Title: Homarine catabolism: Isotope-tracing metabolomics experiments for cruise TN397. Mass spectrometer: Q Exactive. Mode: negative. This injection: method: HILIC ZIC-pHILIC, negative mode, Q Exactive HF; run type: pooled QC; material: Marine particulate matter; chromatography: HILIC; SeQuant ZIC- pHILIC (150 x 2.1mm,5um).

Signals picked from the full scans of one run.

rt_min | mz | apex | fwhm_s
13.42 | 257.9394 | 4.3e4 | 15
13.42 | 109.0509 | 4.1e4 | 21
13.45 | 117.0199 | 1.1e5 | 10
13.45 | 115.0058 | 7.1e4 | 31
13.45 | 176.0460 | 6.8e4 | 17
13.45 | 85.0397 | 6.8e4 | 19
13.45 | 93.0196 | 5.2e4 | 27
13.45 | 181.0137 | 4.7e4 | 6
13.45 | 187.0734 | 4.7e4 | 9
13.45 | 100.9983 | 4.1e4 | 13
13.46 | 124.0507 | 3.9e5 | 9
13.46 | 98.0237 | 3.3e5 | 38
13.46 | 73.0158 | 2.9e5 | 7
13.46 | 121.0398 | 2.9e5 | 39
13.46 | 137.0461 | 9.7e4 | 23
13.46 | 100.0030 | 8.1e4 | 44
13.46 | 200.0575 | 7.0e4 | 31
13.46 | 243.1001 | 6.3e4 | 16
13.46 | 132.0387 | 6.1e4 | 21
13.46 | 125.0712 | 5.8e4 | 24
13.46 | 123.0303 | 5.3e4 | 40
13.46 | 147.0557 | 4.9e4 | 25
13.46 | 149.0348 | 4.8e4 | 7
13.46 | 92.0131 | 4.5e4 | 6
13.46 | 156.0409 | 4.2e4 | 9
13.46 | 109.9411 | 4.1e4 | 13
13.46 | 109.0034 | 4.1e4 | 19
13.46 | 85.0033 | 4.1e4 | 23
13.48 | 115.0027 | 1.5e5 | 14
13.48 | 68.0243 | 6.5e4 | 23
13.48 | 61.2216 | 5.5e4 | 6
13.48 | 93.0277 | 5.4e4 | 14
13.48 | 123.0666 | 5.2e4 | 19
13.48 | 199.0737 | 4.5e4 | 8
13.49 | 61.0359 | 1.1e5 | 25
13.49 | 61.0369 | 8.0e4 | 19
13.49 | 112.0506 | 5.3e4 | 25
13.49 | 237.0893 | 5.2e4 | 6
13.49 | 157.0115 | 4.8e4 | 25
13.49 | 107.0491 | 4.1e4 | 14
13.52 | 91.0389 | 6.0e4 | 48
13.52 | 215.0939 | 5.2e4 | 9
13.55 | 103.0026 | 4.0e5 | 10
13.57 | 113.0346 | 1.5e5 | 22
13.57 | 167.0569 | 5.0e4 | 19
13.57 | 154.9466 | 4.1e4 | 19
13.59 | 83.0321 | 5.5e4 | 23
13.59 | 99.0077 | 5.3e4 | 20
13.60 | 124.0506 | 3.5e5 | 5
13.60 | 110.0368 | 4.2e4 | 6
13.62 | 176.0573 | 7.4e4 | 12
13.63 | 227.0576 | 4.6e4 | 6
13.65 | 61.9982 | 1.0e5 | 65
13.65 | 96.9838 | 4.8e4 | 43
13.65 | 122.0239 | 4.2e4 | 20
13.69 | 97.0397 | 4.0e5 | 30
13.69 | 69.0083 | 2.7e5 | 36
13.69 | 76.0029 | 2.1e5 | 5
13.69 | 94.0036 | 1.3e5 | 13
13.69 | 141.0661 | 4.8e4 | 4
13.69 | 149.0542 | 4.7e4 | 13
13.69 | 109.0509 | 4.3e4 | 13
13.71 | 124.0507 | 4.1e5 | 6
13.71 | 61.0271 | 1.1e5 | 19
13.71 | 149.0825 | 7.7e4 | 12
13.71 | 213.0884 | 7.1e4 | 5
13.71 | 230.1048 | 6.1e4 | 12
13.71 | 158.0353 | 4.6e4 | 13
13.71 | 99.0553 | 4.2e4 | 53
13.71 | 243.0999 | 4.2e4 | 18
13.72 | 172.9763 | 9.0e4 | 41
13.75 | 199.1701 | 4.2e4 | 8
13.77 | 133.9843 | 1.1e5 | 70
13.79 | 168.0772 | 4.5e4 | 8
13.80 | 134.9810 | 1.2e5 | 41
13.80 | 97.9721 | 5.6e4 | 34
13.82 | 140.9648 | 1.0e5 | 128
13.82 | 256.9469 | 4.1e4 | 7
13.82 | 143.0707 | 4.0e4 | 8
13.83 | 124.0507 | 4.0e5 | 10
13.83 | 204.0887 | 6.2e4 | 10
13.83 | 121.0591 | 5.6e4 | 16
13.83 | 93.0277 | 5.5e4 | 8
13.83 | 194.9056 | 5.1e4 | 59
13.85 | 61.0012 | 2.4e5 | 11
13.85 | 61.0054 | 4.1e4 | 13
13.86 | 289.0335 | 9.7e4 | 17
13.91 | 179.0557 | 2.0e5 | 11
13.93 | 150.9588 | 4.3e4 | 15
13.94 | 61.0174 | 4.1e5 | 5
13.94 | 241.0121 | 6.1e4 | 10
13.94 | 107.0371 | 5.0e4 | 19
13.97 | 198.9559 | 5.0e4 | 7
14.02 | 214.0809 | 9.9e4 | 34
14.03 | 191.9753 | 5.5e4 | 28
14.05 | 122.0350 | 3.2e5 | 7
14.05 | 126.0300 | 5.9e4 | 6
14.05 | 98.9729 | 4.3e4 | 36
14.06 | 95.0604 | 5.3e4 | 9
14.06 | 61.0431 | 4.1e4 | 15
